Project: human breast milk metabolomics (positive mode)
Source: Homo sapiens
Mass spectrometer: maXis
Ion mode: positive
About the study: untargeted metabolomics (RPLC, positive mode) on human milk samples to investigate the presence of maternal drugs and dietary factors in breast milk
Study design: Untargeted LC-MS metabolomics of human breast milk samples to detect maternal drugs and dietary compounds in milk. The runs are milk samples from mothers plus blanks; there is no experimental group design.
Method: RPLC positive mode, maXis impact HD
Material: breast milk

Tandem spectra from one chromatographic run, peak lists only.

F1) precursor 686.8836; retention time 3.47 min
over 30%: 230.1145, 119.0816, 183.1496, 282.1820, 195.0768, 365.2057, 211.1448, 252.1092, 110.0714. 5 to 30%: 413.7327, 448.2299, 519.2656, 205.1185, 456.2750, 334.1877, 202.1191, 365.7073, 379.1715, 415.2538, 572.3303, 456.7791, 212.1492, 308.1837, 587.3633, 212.1034, 140.0706, 231.1182, 414.2320, 615.3596, 120.0847, 213.0859, 449.2359, 572.8331, 178.0516, 186.0877, 184.1533.

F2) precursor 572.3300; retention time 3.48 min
over 30%: 183.1484, 110.0724, 211.1426, 365.2090, 365.7070. 5 to 30%: 235.0814, 169.1322, 252.1159, 219.1232, 449.2263, 308.1847, 498.4958, 490.3189, 169.1033, 205.1214, 266.1533, 184.1046, 308.6825, 366.1022, 470.7719, 379.2398, 167.0211, 214.1464, 237.1321, 335.2095, 287.1538, 359.1637, 377.1628, 321.1741, 382.2548, 478.3049, 130.0846, 318.9834, 352.6526, 391.8162, 379.1734.

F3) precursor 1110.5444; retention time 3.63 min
over 30%: 286.1760, 211.1442. 5 to 30%: 183.1505, 287.1799, 189.1233, 219.1129, 129.0997, 212.1479, 259.0988, 184.1531, 1110.5348. up to 5%: 86.0965, 268.1626, 981.9761, 677.3392, 583.9351, 1001.9601, 215.1501, 501.2823, 179.0368, 385.2431, 1021.4656, 1008.0034, 1023.7031, 667.3091, 898.3599, 977.1917, 554.2336, 961.4570, 774.3459, 1039.5626, 104.9980, 240.1337, 781.4330, 858.3837, 939.2034.

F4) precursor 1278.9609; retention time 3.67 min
over 30%: 1278.9620, 286.1761. 5 to 30%: 204.0877, 211.1437, 858.3879, 186.0801, 1086.0901, 729.3239, 287.1823, 1277.4550, 1043.4594, 1075.2100, 858.4152, 1160.9584, 366.1328, 859.4288, 992.8136, 1205.0834, 1108.1602, 623.0551, 323.1758, 1232.4530, 1114.1636, 1044.4608, 1258.9166, 858.8973, 1143.5967, 1125.1652, 1044.5146, 401.1851, 790.2934, 1217.3007, 1266.9700, 197.0414, 1026.8413, 1264.9446.

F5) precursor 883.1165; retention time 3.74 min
over 30%: 286.1765, 183.1499, 211.1437. 5 to 30%: 287.1781, 189.1269, 102.0573, 760.3470, 212.1472, 553.2322, 147.0785, 288.1721, 529.2670, 145.0688, 710.8541, 553.9093, 385.2510, 225.1175, 507.8730, 583.5943, 711.0237, 143.0844, 154.0059, 603.2390, 480.2126, 554.2478, 669.2930, 748.7013, 157.1308, 227.1014, 314.1839. up to 5%: 86.0970, 530.2841, 578.2666, 768.8173, 748.7419, 749.0357.

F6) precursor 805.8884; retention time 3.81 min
over 30%: 286.1761, 183.1487. 5 to 30%: 133.0619, 189.1248, 211.1458, 86.0968, 226.1171, 171.1533, 136.0763, 301.1074, 244.0889, 673.0782, 199.1447, 287.1758, 200.1480, 227.0663, 401.2488, 365.0988, 253.1270, 213.1615, 716.3767, 115.0887, 245.0943, 430.1663, 436.2273, 463.8580, 534.2017, 679.3224, 217.0870, 438.3057, 766.3040, 226.1626, 286.0967, 599.3737, 788.0654, 237.1475.

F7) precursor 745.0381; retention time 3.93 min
over 30%: 286.1747, 211.1453, 189.1235, 183.1510. 5 to 30%: 175.0728, 242.0799, 184.1480, 287.1794, 211.0780, 214.0934, 185.0564, 205.0938, 669.2873, 386.2407, 655.3369, 539.2208, 226.1684, 196.0781, 226.1236, 325.1178, 485.6859, 217.0779, 232.1067, 297.2074, 707.8199, 345.1346, 416.1350, 421.2455, 735.9758, 157.0625, 258.1707, 385.2334, 710.8264, 91.8875, 699.8463, 458.1621.

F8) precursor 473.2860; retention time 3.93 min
over 30%: 102.0919, 473.2847. 5 to 30%: 123.1157, 128.1061, 311.9468, 125.0956, 298.9852, 81.0783, 307.0091, 426.2761, 368.0176, 257.0667, 53.9326, 215.0123, 241.1620, 237.0585, 95.0875, 359.0297, 268.1115, 129.1160, 298.1574, 215.0415, 239.0619, 329.9684, 340.2002, 83.0537, 145.0567, 319.0294, 103.0960, 271.9136, 293.9471, 214.0457, 253.0477, 335.9022, 182.0952, 334.0249.

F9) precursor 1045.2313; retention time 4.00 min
over 30%: 243.1087, 372.1494, 862.4725, 785.4416, 784.9524, 132.0762, 298.1754, 119.0844, 577.3025, 470.2776, 701.3760, 84.0459, 183.1534, 701.8887, 572.3246, 729.4039. 5 to 30%: 644.8270, 408.2259, 169.1358, 204.0827, 573.3269, 863.4823, 785.9426, 235.0796, 379.1798, 181.1033, 691.3577, 244.1113, 282.1813, 831.4246, 426.2335, 399.2485, 854.4125, 589.3017, 683.3748, 688.3909.

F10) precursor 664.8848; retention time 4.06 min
over 30%: 263.1409. 5 to 30%: 197.1304, 203.1191, 169.1330, 155.1214, 264.1414, 310.2136, 242.1881, 399.2250, 283.2262, 231.1123, 328.1633, 401.7824, 365.1025, 638.4080, 383.2308, 186.1628, 525.3410, 266.1461, 627.9020, 283.1492, 84.0791, 289.2122, 136.0739, 527.3308, 188.0716, 427.2247, 339.7239, 117.9677, 230.2344, 311.7045, 351.9632, 496.9125, 268.1378, 549.8480, 282.1433.

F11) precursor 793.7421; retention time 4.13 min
over 30%: 311.0810, 659.0997. 5 to 30%: 213.0905, 385.0483, 183.1508, 312.0851, 313.0789, 660.0938, 339.2007, 428.1527, 157.0813, 763.9296, 330.6733, 759.5728, 226.1679, 681.1019, 330.0518, 371.2206, 159.0792, 186.1304, 341.1987, 563.6614, 367.0349, 231.0583, 764.4307, 715.8970, 296.2011, 328.1267, 445.7491, 525.0436, 756.4150, 185.0567, 333.0637, 490.1960, 743.0800, 286.1544.

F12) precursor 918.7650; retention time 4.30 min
over 30%: 313.1873, 205.1201, 169.1334, 183.1494, 211.1445, 200.1032, 280.1645, 136.0769, 729.4049, 409.2451, 197.1281, 230.1150, 252.1086, 862.4771, 572.8339, 86.0985, 448.2325, 282.1812, 110.0721, 365.2080, 426.2740, 155.0822, 572.3281, 172.1095, 298.1783, 456.2736. 5 to 30%: 101.0712, 381.2474, 228.1361, 227.1749, 408.2253, 341.2136, 571.2875, 379.1731, 315.2023, 427.2711.

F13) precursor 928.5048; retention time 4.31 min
over 30%: 200.1023, 172.1097. 5 to 30%: 169.1315, 455.7504, 155.0837, 110.0703, 426.2751, 183.0791, 268.1630, 314.1906, 551.2657, 314.1991, 658.9803, 649.3965, 212.1035, 415.2451, 925.7637, 282.1801, 250.1578, 558.3262, 195.0762, 409.2498, 171.1125, 173.1388, 111.0630, 182.0970, 694.3669, 473.2116, 265.1241, 328.1870, 136.0749, 511.2245, 547.7568, 756.8732, 142.1032, 413.7329.

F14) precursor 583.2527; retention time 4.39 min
over 30%: 583.2519, 297.1214. 5 to 30%: 299.1347, 298.1278, 259.1331, 460.2729, 376.1697, 123.1225, 283.1459, 458.4622, 321.1563, 390.1849, 504.8849, 271.1100, 425.8275, 376.9103, 418.8258, 172.9925, 371.4310, 465.7950, 229.1468, 245.1576, 400.8905, 523.9233, 220.7693, 288.1922, 441.8208, 362.8461, 456.8717, 154.9744, 208.0710, 316.9736, 369.2325, 393.1472, 495.1903, 369.9537.

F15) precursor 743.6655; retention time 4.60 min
over 30%: 226.1203, 116.0713, 110.0713, 183.1486, 120.0789, 507.2213, 181.0964, 129.1022, 217.1327, 226.1568. 5 to 30%: 157.0970, 251.1504, 171.1111, 612.3685, 339.2067, 197.1639, 245.1294, 282.1807, 640.3757, 484.7788, 312.1915, 214.1326, 326.2049, 211.1443, 310.2133, 444.2396, 138.0670, 626.9116, 574.8353, 324.2243, 640.8903, 365.1916, 130.0527, 233.1332, 246.1387, 626.3764.

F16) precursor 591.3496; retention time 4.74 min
over 30%: 278.1906. 5 to 30%: 279.1944, 233.1327, 191.0822. up to 5%: 234.1371, 117.0694, 105.0725, 205.1034, 280.1987, 355.2627, 218.1103, 155.0870.

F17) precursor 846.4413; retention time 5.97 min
over 30%: 119.0856, 437.1941, 415.2121, 135.0807. 5 to 30%: 281.1375, 120.0870, 147.0644, 416.2148, 133.0629, 417.2096, 136.0862, 438.1927. up to 5%: 129.0552, 83.0555, 187.1147, 157.0624, 543.9252, 111.0457, 437.1323, 264.0938, 398.2001, 100.9516, 578.8206, 131.0020, 107.0858, 113.0594, 114.1473, 251.1413, 116.0924, 270.0712, 570.8092, 604.0979, 785.1208, 372.0745, 87.0147, 225.0248.

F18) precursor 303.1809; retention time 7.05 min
over 30%: 137.0084, 171.0136, 121.0141, 153.0030, 155.0211. 5 to 30%: 172.0145, 237.0964, 122.9945, 203.0889, 154.0042, 59.0211, 91.0547, 139.0277, 179.1831, 238.1309, 132.1353, 157.0974, 135.1156, 105.0693, 181.1361, 131.0916, 132.9592, 219.0852, 113.0541, 164.9849, 173.0158, 156.9977, 157.0208, 240.1998, 122.9703, 154.0256, 189.1144, 137.0332, 105.9861, 107.0880, 265.1837.

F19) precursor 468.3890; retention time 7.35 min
over 30%: 294.3150, 312.3257. 5 to 30%: 295.3195, 313.3275, 155.0128, 133.0853, 466.3282, 392.2923, 84.0824, 448.3104, 89.0628, 283.1743, 49.0039, 209.0126, 162.9462, 373.2109, 364.1879, 91.0529, 124.0163, 151.0477, 308.9071, 320.1348, 101.0637, 188.0172, 294.9912, 313.0927, 205.1253, 252.1633, 220.9467, 293.2287, 297.1597, 242.0490, 242.2810, 302.1630. up to 5%: 239.1520, 296.3171.

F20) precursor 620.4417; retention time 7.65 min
over 30%: 540.0045, 620.4385, 477.9893. 5 to 30%: 455.9855, 541.0100, 558.0206, 351.9612, 331.9489, 393.9707, 413.9685, 267.9391, 395.9602, 475.9954, 165.0948, 353.9616, 414.0287, 287.9461, 497.9987, 416.9626, 533.8752, 249.9992, 217.1953, 246.9331, 233.0024, 206.9699, 254.2032, 291.2576, 349.9648, 268.9325, 290.9398, 415.9704, 247.2223, 442.9663, 73.8834, 284.8207, 391.9638.

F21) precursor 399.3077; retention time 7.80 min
over 30%: 399.3093. 5 to 30%: 247.0506, 128.0049, 121.1060, 107.0839, 117.9635, 134.1032, 229.0838, 115.9706, 161.1345, 341.8708, 334.2869, 157.0228, 209.1851, 310.2957, 236.0346, 262.8810, 379.2102, 109.1010, 163.1493, 130.9999, 282.8384, 311.2943, 149.9869, 198.1396, 239.7966, 288.9352, 397.2849, 166.9955, 217.0783, 249.1139, 251.0251, 276.8331, 312.2948, 229.9722, 284.9317.

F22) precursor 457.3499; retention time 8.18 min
over 30%: 457.3527. 5 to 30%: 99.0850, 213.0395, 172.1020, 256.2686, 362.8157, 158.0856, 147.1158, 281.1725, 353.2733, 153.0158, 238.8739, 158.9666, 244.0538, 240.0868, 385.1945, 137.0844, 380.9421, 212.9863, 358.0869, 149.0946, 195.0984, 210.1607, 240.8997, 116.0754, 133.0991, 166.9671, 173.0813, 175.1509, 181.0506, 276.1916, 135.0024, 297.9790, 214.9978, 235.0246, 235.1008.

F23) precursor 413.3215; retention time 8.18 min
over 30%: 413.3208. 5 to 30%: 327.1220, 193.1155, 226.1476, 353.2546, 367.2820, 271.9268, 160.8796, 112.9717, 184.9848, 271.1236, 253.1458, 388.2632, 309.8264, 214.1796, 411.2891, 151.1063, 164.9262, 254.9644, 105.0734, 373.3565, 383.9471, 170.1181, 394.3185, 411.2246, 177.1269, 234.9271, 313.1980, 355.1552, 86.0938, 175.1193, 237.0402, 338.3220, 165.0820, 410.4667, 161.9782.

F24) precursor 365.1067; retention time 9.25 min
over 30%: 365.1055. 5 to 30%: 109.0993, 363.2927, 105.0331, 225.1214, 360.0283, 85.1028, 317.2155, 363.1919, 165.1670, 181.0808, 156.1403, 276.8836, 193.1688, 319.2112, 251.0858, 275.0938, 268.1648, 321.2038, 183.1786, 148.0897, 211.1368, 239.1269, 321.1326, 153.0508, 184.8964, 278.8851, 291.1265, 320.1606, 237.1024, 281.1903, 167.1425, 277.1218, 284.8152, 347.0883, 184.1026.

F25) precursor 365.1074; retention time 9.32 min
over 30%: 365.1082. 5 to 30%: 347.0931, 149.0245, 182.8967, 235.1298, 153.0990, 247.0833, 213.1669, 179.0673, 90.9890, 90.9757, 316.8588, 123.1131, 307.1959, 174.1590, 317.2482, 322.1851, 320.1697, 198.0708, 97.0658, 139.0802, 187.1118, 184.0761, 298.1630, 189.0063, 264.2702, 262.9631, 334.8743, 339.1621, 362.2315, 363.1893, 306.0820, 201.1629, 281.1344, 327.2357, 169.1096.

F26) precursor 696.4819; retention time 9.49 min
over 30%: 87.0464, 117.0910, 233.1793, 190.9103. 5 to 30%: 365.1154, 229.1512, 146.1188, 197.1192, 623.9218, 86.8769, 328.7967, 592.4057, 675.9434, 145.0861, 450.7755, 359.2191, 591.3735, 653.4490, 163.0016, 467.3511, 651.4130, 157.1258, 200.1252, 108.0853, 175.1348, 533.3956, 158.9637, 182.8898, 140.0769, 202.7943, 235.1923, 283.9597, 391.2588, 474.2824, 203.1304, 280.9829.

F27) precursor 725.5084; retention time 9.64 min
over 30%: 87.0462, 203.1325, 201.1292, 365.1146, 117.0916, 337.2809, 704.9705, 119.0977, 177.0248, 300.2096, 284.8228, 115.0752, 704.4823, 146.0911, 417.2559, 233.1822, 342.7826, 340.1158, 545.3613, 683.6642, 252.8760, 545.4449, 511.3388, 670.7114. 5 to 30%: 145.0880, 176.9957, 316.2162, 632.4197, 151.1461, 206.1386, 229.1472, 255.1698, 472.9580, 176.1459, 561.0565, 591.3895.

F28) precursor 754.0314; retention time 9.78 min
over 30%: 87.0476, 203.1324, 115.0778, 117.0935, 258.1701, 369.8089, 120.9621, 145.0910, 175.1363. 5 to 30%: 399.2437, 365.1094, 515.3481, 261.1721, 226.9682, 88.0508, 148.9853, 681.4837, 216.9295, 107.9697, 307.3261, 146.9913, 371.9450, 510.6878, 642.8727, 143.0891, 158.9701, 360.2271, 734.4995, 284.8319, 708.8304, 255.1733, 702.0460, 210.1510, 358.7911, 581.3425, 205.1127.

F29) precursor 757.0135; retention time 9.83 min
over 30%: 757.0116, 203.1341, 184.0961, 755.4730, 88.0498. 5 to 30%: 417.2577, 707.4883, 689.4479, 733.9997, 365.1104, 99.0838, 649.4207, 287.6898, 123.0482, 87.0467, 258.8706, 591.4045, 192.1435, 254.1143, 261.1782, 146.9795, 456.7637, 231.1124, 200.9522, 318.8668, 345.8488, 226.9606, 234.2173, 296.1738, 515.3398, 754.3510, 104.9965, 158.9754, 354.8978, 534.3392, 691.5059.

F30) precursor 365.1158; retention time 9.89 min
over 30%: 365.1136. 5 to 30%: 90.9825, 184.8936, 305.0875, 363.2278, 163.0212, 338.1951, 117.0720, 107.9687, 161.1080, 213.0170, 233.0567, 261.1465, 317.2574, 125.0097, 265.2809, 295.1690, 299.1680, 253.0192, 162.9983, 363.1964, 120.9908, 347.1068, 363.1655, 199.0014, 254.1461, 265.1611, 303.1593, 174.9974, 179.0705, 113.0590, 145.1010, 275.0367. up to 5%: 339.1902, 158.9705, 200.9213.

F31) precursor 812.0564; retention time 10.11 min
over 30%: 203.1280, 87.0442, 261.1718, 117.0924, 341.1890, 175.1369, 417.2477, 200.1238. 5 to 30%: 157.1248, 229.1398, 418.2540, 253.0161, 746.6530, 158.0822, 319.2039, 233.1752, 399.2367, 118.0951, 234.1721, 215.1611, 533.3401, 632.1331, 137.1124, 175.0378, 479.3764, 558.8386, 745.6417, 252.8707, 206.1400, 301.1788, 475.3590, 792.5235, 226.9584, 606.7983, 284.9650, 302.1939.

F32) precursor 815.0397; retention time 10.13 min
over 30%: 815.0355. 5 to 30%: 203.1283, 200.1167, 87.0453, 791.5314, 429.2798, 745.6279, 216.9203, 707.4462, 341.1935, 345.2350, 479.3661, 175.1362, 528.9819, 310.8284, 157.1226, 229.1471, 97.0673, 200.9589, 117.0880, 592.3502, 233.1761, 360.2159, 785.5347, 145.0875, 371.2441, 399.2491, 409.0835, 470.7121, 495.9919, 392.8954, 177.1218, 261.1733, 279.1798.

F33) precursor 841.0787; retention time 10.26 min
over 30%: 203.1312, 87.0444, 229.1466, 233.1781, 475.2821, 158.9620. 5 to 30%: 261.1721, 175.1376, 319.2120, 145.0894, 839.5576, 359.2007, 341.1918, 821.5569, 417.2462, 837.5418, 531.3076, 117.0920, 291.2244, 765.5059, 186.1226, 88.0509, 164.9190, 204.1333, 539.8642, 591.3744, 115.0798, 515.3128, 837.5853, 226.9567, 229.2136, 325.2166, 217.0816, 820.5544, 262.1723, 291.1566.

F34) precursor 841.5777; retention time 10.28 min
over 30%: 87.0457, 203.1295, 117.0914, 200.1225, 429.2798. 5 to 30%: 262.1748, 475.2852, 701.4955, 820.5408, 226.9501, 261.1675, 823.5355, 233.1752, 229.1446, 689.4437, 49.0096, 233.2095, 175.1313, 627.4357, 258.1715, 777.5226, 591.3707, 822.5591, 740.4232, 290.0147, 707.4647, 705.3969, 399.2390, 204.0624, 254.9779, 276.9164, 341.2067.

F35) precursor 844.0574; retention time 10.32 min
over 30%: 844.0550. 5 to 30%: 203.1271, 841.5737, 87.0448, 341.1973, 200.1209, 820.5473, 341.0891, 445.2799, 99.0813, 258.1619, 313.1953, 157.0978, 301.9563, 158.1335, 172.0999, 381.1954, 229.1474, 197.1088, 399.2317, 145.0854, 732.4285, 401.2418, 319.2129, 766.4706, 417.2480, 429.2755, 495.1562, 284.9614, 161.0187, 235.0191, 284.9222, 596.1091, 117.0911, 159.8630, 482.0886.

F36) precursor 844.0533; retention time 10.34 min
over 30%: 844.0533, 203.1286. 5 to 30%: 649.4075, 226.9525, 145.0858, 291.2204, 531.3064, 244.1626, 200.1199, 200.1536, 820.7234, 87.0417, 201.0489, 819.9719, 204.1385, 388.9569, 219.9242, 229.1460, 117.0937, 807.4405, 749.4382, 45.0594, 417.2415, 205.1053, 362.9294, 473.2698, 720.5005, 820.5298, 369.7932, 416.9768, 501.1400, 763.4835, 533.3381, 157.1224, 476.2813, 640.8895.

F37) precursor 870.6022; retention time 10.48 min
over 30%: 87.0445, 203.1290, 117.0920, 200.1234, 229.1475, 261.1702, 145.0874, 258.1672, 418.2479, 765.4994. 5 to 30%: 868.0871, 429.2978, 799.3800, 849.5783, 189.0767, 198.1316, 320.8758, 708.4490, 233.1805, 825.5277, 457.2836, 262.1762, 359.2023, 316.2069, 719.5080, 186.1281, 206.1463, 720.1717, 204.1323, 362.9361, 195.0768, 255.1557, 603.4384, 795.7422.

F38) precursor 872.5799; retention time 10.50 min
over 30%: 872.5771, 200.1200. 5 to 30%: 87.0450, 341.1953, 229.1412, 261.1674, 707.4445, 203.1326, 115.0755, 145.0856, 206.1918, 298.9880, 345.2314, 359.2147, 533.3350, 158.9870, 270.8728, 172.1009, 375.2610, 287.7002, 820.5483, 226.9522, 233.1775, 317.2077, 417.2492, 319.2104, 175.1302, 434.9626, 688.6290, 850.0632, 313.2021, 455.0685, 561.4884, 763.4672, 429.2726, 850.5583.

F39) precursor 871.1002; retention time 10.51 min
over 30%: 87.0436, 145.0851, 200.1181, 117.0908, 162.9972, 203.1264, 341.1982, 417.2474, 316.1995, 158.1284, 89.0460, 359.2023, 258.1585, 187.1490, 533.3379, 226.9541, 429.3550, 317.1971, 107.9684, 475.2870, 261.1653, 117.1166, 680.3859. 5 to 30%: 867.5671, 137.0591, 229.1467, 743.4545, 185.1123, 476.2618, 849.5739, 763.6330, 88.0533, 115.0727, 244.8562, 157.1311, 237.1111.

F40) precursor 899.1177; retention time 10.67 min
over 30%: 87.0435, 261.1733, 200.1213, 203.1285, 226.9499, 882.5872, 117.0909, 175.1349, 145.0842, 591.3627, 475.2862, 743.3654, 99.0809, 160.1138, 258.1570, 287.1808, 298.9781, 159.1369, 740.0360, 805.5191, 229.1403, 533.3260, 647.3865, 319.2144, 171.1045, 593.6680. 5 to 30%: 217.9368, 877.6502, 160.1440, 176.1412, 184.9792, 756.4843, 765.5153, 815.7809, 291.2165, 175.9461.
